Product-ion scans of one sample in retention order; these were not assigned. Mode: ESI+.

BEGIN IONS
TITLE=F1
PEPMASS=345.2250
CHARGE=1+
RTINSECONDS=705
345.225 100
267.306 3
154.982 3
151.953 3
151.901 3
END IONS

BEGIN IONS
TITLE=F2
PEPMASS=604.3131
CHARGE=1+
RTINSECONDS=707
561.270 10
458.261 35
457.261 9
357.204 100
355.230 10
347.141 22
346.138 16
345.145 9
289.054 9
271.043 36
245.121 11
244.118 16
243.125 9
242.122 9
END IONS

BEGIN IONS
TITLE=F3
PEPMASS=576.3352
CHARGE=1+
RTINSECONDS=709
576.336 100
558.325 19
540.315 18
522.302 5
515.887 3
505.948 3
496.317 4
244.202 3
222.963 3
107.905 3
END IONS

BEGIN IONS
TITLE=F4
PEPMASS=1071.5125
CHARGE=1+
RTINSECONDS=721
547.251 69
503.261 100
461.250 15
443.241 4
299.198 14
END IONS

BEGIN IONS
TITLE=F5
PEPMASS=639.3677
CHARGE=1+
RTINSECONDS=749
603.346 80
585.336 100
567.326 31
503.170 4
484.323 21
466.313 29
362.849 4
360.094 4
319.110 5
290.753 4
238.008 4
176.823 4
80.981 4
END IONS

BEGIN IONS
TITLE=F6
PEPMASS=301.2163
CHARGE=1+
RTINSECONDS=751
256.216 5
232.206 10
230.189 5
204.174 100
134.104 5
105.141 4
END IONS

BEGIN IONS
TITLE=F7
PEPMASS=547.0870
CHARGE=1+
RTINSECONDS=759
547.087 76
490.499 3
325.007 4
263.055 100
257.044 25
234.856 3
219.065 5
147.043 7
81.065 3
END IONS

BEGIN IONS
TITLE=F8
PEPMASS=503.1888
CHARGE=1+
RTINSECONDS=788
185.595 13
173.519 100
173.499 100
END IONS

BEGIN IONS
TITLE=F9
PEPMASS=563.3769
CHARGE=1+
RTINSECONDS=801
563.377 100
448.657 5
363.427 5
173.512 15
148.520 10
125.535 5
89.247 5
84.229 5
END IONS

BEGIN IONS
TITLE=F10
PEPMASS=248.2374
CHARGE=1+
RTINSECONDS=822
248.237 100
198.155 3
173.519 10
173.500 11
109.661 3
82.401 2
END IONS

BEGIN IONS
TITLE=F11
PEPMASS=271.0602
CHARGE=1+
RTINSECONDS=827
271.060 100
261.579 5
173.505 12
157.280 5
148.514 11
121.690 5
114.747 5
112.826 6
111.822 6
91.141 5
END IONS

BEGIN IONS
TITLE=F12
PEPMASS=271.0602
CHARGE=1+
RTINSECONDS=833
271.060 100
173.520 12
173.501 21
168.118 4
158.856 3
126.527 4
118.700 4
85.290 4
END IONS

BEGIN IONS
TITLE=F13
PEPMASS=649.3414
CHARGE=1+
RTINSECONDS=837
649.342 100
487.289 45
479.123 7
327.354 6
174.151 7
END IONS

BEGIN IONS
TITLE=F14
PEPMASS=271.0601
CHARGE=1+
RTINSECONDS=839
271.060 100
112.879 3
END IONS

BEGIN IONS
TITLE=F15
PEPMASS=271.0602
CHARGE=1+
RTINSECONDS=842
271.060 100
245.821 4
86.013 3
END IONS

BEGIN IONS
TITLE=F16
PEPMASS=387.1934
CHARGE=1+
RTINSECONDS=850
331.132 49
275.068 33
231.078 15
227.047 6
175.015 100
101.059 4
83.049 8
END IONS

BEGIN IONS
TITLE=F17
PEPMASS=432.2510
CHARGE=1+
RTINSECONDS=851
387.191 4
356.245 3
331.175 5
331.130 100
275.067 19
231.078 12
175.015 29
END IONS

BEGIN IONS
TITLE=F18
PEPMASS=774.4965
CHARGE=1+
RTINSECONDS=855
401.249 41
400.718 10
400.247 99
400.186 4
399.305 3
399.244 100
398.241 42
END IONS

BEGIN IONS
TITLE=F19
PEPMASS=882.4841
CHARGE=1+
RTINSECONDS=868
437.341 100
353.246 9
341.249 7
327.232 4
297.257 9
296.250 19
255.211 14
253.195 4
241.194 5
229.195 6
227.181 5
213.164 4
199.147 4
187.146 4
END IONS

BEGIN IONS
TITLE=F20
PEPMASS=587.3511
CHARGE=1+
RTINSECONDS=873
569.341 84
551.330 100
397.159 19
331.112 24
326.030 5
319.104 6
195.054 5
163.150 6
161.154 6
137.825 6
80.993 5
END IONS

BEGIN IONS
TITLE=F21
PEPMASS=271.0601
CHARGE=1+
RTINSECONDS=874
271.060 100
167.850 4
123.155 4
END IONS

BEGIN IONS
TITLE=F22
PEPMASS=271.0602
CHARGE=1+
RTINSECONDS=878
271.060 100
173.518 26
173.498 17
131.690 4
112.342 3
END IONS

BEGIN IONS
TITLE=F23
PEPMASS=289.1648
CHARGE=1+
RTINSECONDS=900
281.050 5
271.170 16
243.174 76
106.878 4
94.953 4
83.085 100
81.059 4
END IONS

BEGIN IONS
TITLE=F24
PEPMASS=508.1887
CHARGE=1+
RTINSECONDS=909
355.072 6
299.062 34
285.011 6
225.043 9
223.064 17
184.073 100
167.055 3
86.096 4
END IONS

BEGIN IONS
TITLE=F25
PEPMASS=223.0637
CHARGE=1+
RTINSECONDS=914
209.012 24
182.097 20
173.545 20
173.511 100
167.396 19
107.515 18
94.905 19
END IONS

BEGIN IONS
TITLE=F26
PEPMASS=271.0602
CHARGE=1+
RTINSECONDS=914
271.060 100
199.449 3
189.136 5
173.519 21
173.499 22
102.839 4
100.184 4
93.617 4
93.375 4
92.082 3
82.715 3
END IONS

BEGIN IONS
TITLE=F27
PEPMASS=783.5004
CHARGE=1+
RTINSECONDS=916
392.254 18
374.244 51
308.197 100
224.139 5
207.113 8
END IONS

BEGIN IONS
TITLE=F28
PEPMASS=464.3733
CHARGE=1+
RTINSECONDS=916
392.256 11
374.244 37
308.197 100
207.112 10
90.039 5
80.024 6
END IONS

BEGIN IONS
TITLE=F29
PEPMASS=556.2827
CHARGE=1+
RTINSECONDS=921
511.225 17
437.672 6
433.177 37
393.147 100
336.121 5
333.125 18
332.207 5
315.099 14
293.096 9
275.069 9
261.792 5
215.047 23
135.149 6
119.085 40
END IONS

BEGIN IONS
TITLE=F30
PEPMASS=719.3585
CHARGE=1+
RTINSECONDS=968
712.824 5
637.307 7
581.243 100
525.180 67
469.117 18
393.087 44
337.023 42
239.048 5
165.056 4
147.117 6
END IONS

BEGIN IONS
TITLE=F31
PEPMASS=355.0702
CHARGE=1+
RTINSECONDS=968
303.020 10
285.010 100
268.978 23
266.999 4
91.057 48
81.919 3
END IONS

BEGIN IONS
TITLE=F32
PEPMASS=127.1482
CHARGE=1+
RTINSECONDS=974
111.091 100
98.070 7
86.060 20
83.060 7
END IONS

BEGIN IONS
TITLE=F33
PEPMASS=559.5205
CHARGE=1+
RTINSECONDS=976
559.522 25
486.431 100
420.385 28
206.062 5
123.116 27
END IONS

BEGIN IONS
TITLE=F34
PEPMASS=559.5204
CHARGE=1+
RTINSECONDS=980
559.523 27
486.431 100
420.384 28
419.046 6
418.371 7
414.186 5
197.868 6
123.116 27
END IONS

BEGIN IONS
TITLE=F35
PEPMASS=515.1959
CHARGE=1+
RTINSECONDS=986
515.196 100
419.692 3
326.224 3
END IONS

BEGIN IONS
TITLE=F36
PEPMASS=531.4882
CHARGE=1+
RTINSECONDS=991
531.488 31
458.399 100
407.371 3
392.352 33
123.116 39
END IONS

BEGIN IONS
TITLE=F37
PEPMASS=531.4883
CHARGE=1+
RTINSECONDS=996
531.488 35
458.399 100
430.401 6
392.352 38
355.274 5
311.705 4
264.149 4
123.116 35
END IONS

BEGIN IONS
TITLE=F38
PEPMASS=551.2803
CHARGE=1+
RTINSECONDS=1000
551.280 100
546.974 5
533.270 26
491.258 13
301.211 33
279.737 6
221.003 6
214.772 6
193.846 5
160.982 22
120.987 6
84.912 5
END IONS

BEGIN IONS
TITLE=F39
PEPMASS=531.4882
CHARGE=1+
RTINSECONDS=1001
531.488 33
458.399 100
392.352 28
123.116 26
END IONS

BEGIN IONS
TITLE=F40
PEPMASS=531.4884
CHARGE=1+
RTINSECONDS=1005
531.488 34
472.224 3
458.399 100
392.352 30
171.155 4
123.116 31
END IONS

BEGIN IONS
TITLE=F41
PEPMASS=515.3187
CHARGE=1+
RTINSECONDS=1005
515.319 100
387.868 6
315.094 7
208.771 6
160.046 5
END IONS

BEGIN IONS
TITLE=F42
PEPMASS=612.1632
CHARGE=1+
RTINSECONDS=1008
448.479 7
355.070 43
299.062 100
285.009 7
281.052 13
225.042 28
223.063 20
196.067 6
169.895 5
166.954 8
142.000 5
98.870 7
93.910 6
91.057 6
END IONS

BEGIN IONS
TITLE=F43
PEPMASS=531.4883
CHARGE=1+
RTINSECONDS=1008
531.488 44
465.322 4
458.399 100
392.352 25
161.003 4
123.116 30
END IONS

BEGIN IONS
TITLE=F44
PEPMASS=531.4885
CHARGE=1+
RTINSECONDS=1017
531.488 30
458.399 100
430.402 3
392.351 27
123.116 26
END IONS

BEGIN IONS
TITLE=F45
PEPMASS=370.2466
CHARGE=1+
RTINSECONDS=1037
211.123 6
148.085 6
145.910 6
143.945 5
131.004 7
124.086 100
END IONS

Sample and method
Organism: Sorghum bicolor
Mass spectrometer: Orbitrap Fusion
Sample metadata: material: root; method: HSS T3 reversed-phase LC, positive ESI, Orbitrap Fusion; strain: accession PI29
Dataset: Sorghum Root Metabolomics
Keywords: Sorghum, root, plant
